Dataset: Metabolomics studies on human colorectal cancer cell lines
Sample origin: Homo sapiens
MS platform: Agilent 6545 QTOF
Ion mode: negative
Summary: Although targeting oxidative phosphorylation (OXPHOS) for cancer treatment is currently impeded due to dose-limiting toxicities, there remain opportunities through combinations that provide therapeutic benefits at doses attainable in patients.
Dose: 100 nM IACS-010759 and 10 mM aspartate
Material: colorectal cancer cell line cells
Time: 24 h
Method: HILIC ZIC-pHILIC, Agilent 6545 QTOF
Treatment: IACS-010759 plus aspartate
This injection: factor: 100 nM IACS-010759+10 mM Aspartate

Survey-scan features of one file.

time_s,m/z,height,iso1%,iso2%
424,325.205,7.8e3,-,-
424,339.221,4.1e3,-,-
424,326.187,3.6e3,-,-
425,339.199,7.6e3,-,-
425,165.000,3.7e3,-,-
425,416.111,3.5e3,-,-
425,122.967,3.3e3,-,-
425,988.013,2.4e3,-,-
425,742.569,2.1e3,-,-
425,96.009,2.0e3,-,-
425,196.045,3.1e3,-,-
425,302.928,2.9e3,-,-
425,1044.932,2.3e3,-,-
425,262.142,1.8e3,-,-
426,194.989,6.9e3,-,-
426,196.028,5.8e3,-,-
426,498.979,4.3e3,-,-
426,242.961,3.4e3,-,-
426,220.936,2.6e3,-,-
426,326.208,2.0e3,-,-
426,183.012,1.9e3,-,-
427,311.188,7.8e3,19,-
427,120.053,4.8e3,-,-
427,197.958,3.3e3,-,-
427,603.986,3.0e3,-,-
427,112.999,2.4e3,-,-
427,346.934,2.0e3,-,-
427,257.925,1.9e3,-,-
427,241.964,1.9e3,-,-
427,471.965,6.8e3,-,-
427,258.921,6.7e3,-,-
427,112.985,4.7e3,-,-
427,198.970,4.5e3,-,-
427,163.988,3.9e3,-,-
427,340.204,2.6e3,-,-
427,144.992,2.6e3,-,-
427,581.959,2.4e3,-,-
427,848.599,2.3e3,-,-
427,381.000,1.9e3,-,-
428,498.953,7.7e3,-,-
428,164.984,7.1e3,-,-
428,114.936,3.7e3,-,-
428,68.996,2.3e3,-,-
428,240.160,2.2e3,-,-
428,122.981,1.9e3,-,-
429,987.012,6.4e3,-,-
429,345.000,4.0e3,-,-
429,111.001,3.4e3,-,-
429,131.007,3.4e3,-,-
429,265.147,2.7e3,-,-
429,649.809,1.9e3,-,-
429,428.835,1.9e3,-,-
429,111.013,1.9e3,-,-
429,98.956,1.9e3,-,-
429,426.837,1.8e3,-,-
429,444.973,8.3e3,-,-
429,375.030,3.9e3,-,-
429,260.129,2.9e3,-,-
429,331.001,2.9e3,-,-
429,295.003,2.5e3,-,-
429,375.053,2.0e3,-,-
429,228.160,2.0e3,-,-
430,388.969,7.2e3,-,-
430,280.983,7.0e3,-,-
430,66.010,6.6e3,-,-
430,115.041,3.9e3,-,-
430,214.163,3.5e3,-,-
430,241.144,3.3e3,-,-
430,66.020,3.3e3,-,-
430,115.090,2.9e3,-,-
430,138.019,2.7e3,-,-
430,915.501,2.6e3,-,-
430,113.061,2.2e3,-,-
430,149.995,2.2e3,-,-
430,299.148,2.2e3,-,-
430,99.046,2.0e3,-,-
430,256.235,1.9e3,-,-
431,359.170,8.7e3,-,-
431,371.082,8.6e3,-,-
431,143.021,7.8e3,-,-
431,192.066,7.5e3,-,-
431,214.144,7.1e3,-,-
431,202.108,6.6e3,-,-
431,171.030,6.4e3,-,-
431,239.158,5.7e3,-,-
431,101.061,5.6e3,-,-
431,156.005,5.5e3,-,-
431,289.128,5.5e3,-,-
431,199.061,5.5e3,-,-
431,127.054,5.4e3,-,-
431,143.071,5.4e3,-,-
431,187.061,5.4e3,-,-
431,200.130,5.3e3,-,-
431,143.035,5.0e3,-,-
431,83.050,4.7e3,-,-
431,173.082,4.7e3,-,-
431,240.100,4.7e3,-,-
431,309.100,4.4e3,-,-
431,236.093,4.4e3,-,-
431,359.194,4.4e3,-,-
431,172.986,4.4e3,-,-
431,133.102,4.3e3,-,-
431,213.077,4.0e3,-,-
431,1002.322,4.0e3,-,-
431,269.138,3.9e3,-,-
431,171.065,3.8e3,-,-
431,220.084,3.7e3,-,-
431,148.044,3.7e3,-,-
431,227.129,3.6e3,-,-
431,290.990,3.6e3,-,-
431,158.082,3.5e3,-,-
431,285.132,3.5e3,-,-
431,202.126,3.3e3,-,-
431,261.132,3.3e3,-,-
431,217.107,3.3e3,-,-
431,175.097,3.2e3,-,-
431,330.191,3.2e3,-,-
431,279.160,3.2e3,-,-
431,156.021,3.1e3,-,-
431,231.086,3.1e3,-,-
431,296.082,3.0e3,-,-
431,185.081,2.9e3,-,-
431,943.531,2.9e3,-,-
431,155.071,2.9e3,-,-
431,313.166,2.8e3,-,-
431,1052.334,2.8e3,59,-
431,242.175,2.7e3,-,-
431,236.112,2.6e3,-,-
431,79.958,2.6e3,-,-
431,397.195,2.6e3,-,-
431,259.080,2.5e3,-,-
431,309.125,2.4e3,-,-
431,729.085,2.3e3,-,-
431,127.075,2.3e3,-,-
431,243.086,2.3e3,-,-
431,157.051,2.3e3,-,-
431,693.394,2.3e3,-,-
431,99.021,2.2e3,-,-
431,147.043,2.0e3,-,-
431,161.082,2.0e3,-,-
431,241.071,2.0e3,-,-
431,1076.333,1.9e3,-,-
431,203.092,8.2e3,-,-
431,220.065,7.4e3,-,-
431,178.067,7.4e3,-,-
431,174.023,7.3e3,-,-
431,124.992,7.0e3,-,-
431,187.097,4.9e3,-,-
431,203.111,4.6e3,-,-
431,173.046,4.5e3,-,-
431,233.103,4.3e3,-,-
431,216.123,4.3e3,-,-
431,174.039,4.1e3,-,-
431,201.077,4.1e3,-,-
431,303.144,4.1e3,-,-
431,129.070,3.9e3,-,-
431,99.009,3.8e3,-,-
431,156.996,3.7e3,-,-
431,373.149,3.5e3,-,-
431,142.051,3.4e3,-,-
431,189.114,3.4e3,-,-
431,300.119,3.3e3,-,-
431,345.154,3.1e3,-,-
431,182.013,3.0e3,-,-
431,243.124,3.0e3,-,-
431,189.077,2.9e3,-,-
431,301.129,2.9e3,-,-
431,347.118,2.9e3,-,-
431,87.008,2.8e3,-,-
431,117.056,2.8e3,-,-
431,357.154,2.6e3,-,-
431,273.133,2.5e3,-,-
431,96.960,2.4e3,-,-
431,283.155,2.2e3,-,-
431,137.062,2.1e3,-,-
431,216.142,2.0e3,-,-
431,129.022,2.0e3,-,-
432,130.033,2.5e3,-,-
433,251.103,2.2e3,-,-
433,329.117,1.9e3,-,-
436,60.994,1.9e3,-,-
436,96.977,1.9e3,-,-
437,120.053,5.5e3,-,-
437,544.991,2.3e3,-,-
438,60.010,1.9e3,-,-
438,189.033,1.8e3,-,-
441,171.041,2.0e3,-,-
442,265.150,2.3e3,-,-
443,84.009,2.3e3,-,-
443,217.083,1.9e3,-,-
446,255.107,5.6e3,-,-
447,283.284,2.8e3,-,-
448,250.975,2.0e3,-,-
449,498.978,2.5e3,-,-
450,184.062,2.2e3,-,-
450,353.101,1.8e3,-,-
451,120.053,4.3e3,-,-
451,391.093,2.2e3,-,-
451,434.122,2.1e3,-,-
451,256.090,2.0e3,-,-
